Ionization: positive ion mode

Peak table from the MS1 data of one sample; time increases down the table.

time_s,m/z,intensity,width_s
1012,478.416,9.5e1,13
1012,102.085,8.8e1,7
1012,609.509,8.4e1,5
1012,611.491,7.9e1,4
1012,664.660,7.8e1,9
1012,681.572,7.1e1,6
1012,486.389,6.9e1,9
1012,649.619,6.5e1,5
1012,512.507,5.8e1,6
1012,790.585,5.8e1,3
1012,322.293,3.9e1,5
1012,534.373,3.6e1,4
1012,195.122,3.4e1,8
1012,530.431,1.1e2,12
1012,467.420,1.1e2,6
1012,625.516,1.0e2,7
1012,380.318,9.1e1,22
1012,710.607,7.0e1,10
1012,516.435,6.9e1,5
1012,727.601,5.7e1,4
1012,434.355,5.5e1,9
1013,494.444,1.2e2,15
1013,490.405,9.3e1,5
1013,703.539,8.4e1,7
1013,457.343,8.1e1,18
1013,377.297,6.5e1,7
1013,695.572,5.9e1,4
1013,761.589,5.5e1,9
1013,628.524,1.3e2,11
1013,585.472,1.3e2,15
1013,569.474,1.3e2,5
1013,424.359,1.2e2,10
1013,522.468,1.2e2,4
1013,622.611,1.1e2,3
1013,502.411,7.2e1,4
1013,540.542,7.1e1,7
1013,696.586,6.6e1,4
1013,427.389,6.1e1,7
1013,652.657,5.9e1,4
1013,368.302,5.9e1,17
1013,789.610,5.1e1,11
1013,920.709,4.9e1,3
1014,612.502,1.3e2,11
1014,588.518,1.3e2,9
1014,554.548,1.1e2,12
1014,535.477,9.8e1,8
1014,641.528,9.5e1,5
1014,540.531,7.9e1,7
1014,417.305,7.6e1,6
1014,511.395,7.0e1,7
1014,717.569,6.2e1,3
1014,834.232,4.3e1,12
1014,146.977,4.2e1,5
1014,598.617,3.5e1,5
1014,352.301,3.4e1,4
1014,837.604,3.1e1,5
1014,507.451,1.3e2,6
1014,574.517,1.1e2,5
1014,596.601,9.9e1,10
1014,511.404,9.1e1,4
1014,602.552,7.8e1,3
1015,657.549,1.1e2,6
1015,425.367,1.0e2,15
1015,510.479,9.9e1,5
1015,488.392,8.0e1,11
1015,672.538,7.9e1,5
1015,367.301,7.4e1,6
1015,786.626,3.7e1,4
1015,562.511,1.4e2,9
1015,357.257,1.3e2,29
1015,524.496,1.2e2,4
1015,520.465,1.1e2,8
1015,635.597,8.3e1,9
1015,650.648,8.0e1,3
1015,407.334,7.1e1,5
1015,510.390,4.1e1,4
1015,484.484,3.6e1,5
1016,851.239,8.9e1,6
1016,667.543,8.6e1,8
1016,462.383,8.6e1,18
1016,502.398,8.3e1,7
1016,683.563,7.6e1,3
1016,448.365,7.4e1,3
1016,526.528,6.0e1,5
1016,474.378,5.4e1,5
1016,920.726,3.7e1,6
1016,467.411,1.3e2,9
1016,523.472,1.3e2,12
1016,518.441,1.0e2,10
1016,851.248,8.3e1,4
1016,740.630,5.8e1,5
1016,853.229,4.3e1,3
1016,865.256,3.6e1,3
1017,480.417,1.3e2,12
1017,648.614,1.1e2,20
1017,850.248,8.8e1,5
1017,429.306,7.9e1,7
1017,583.583,6.7e1,10
1017,481.430,1.3e2,12
1017,616.559,9.5e1,3
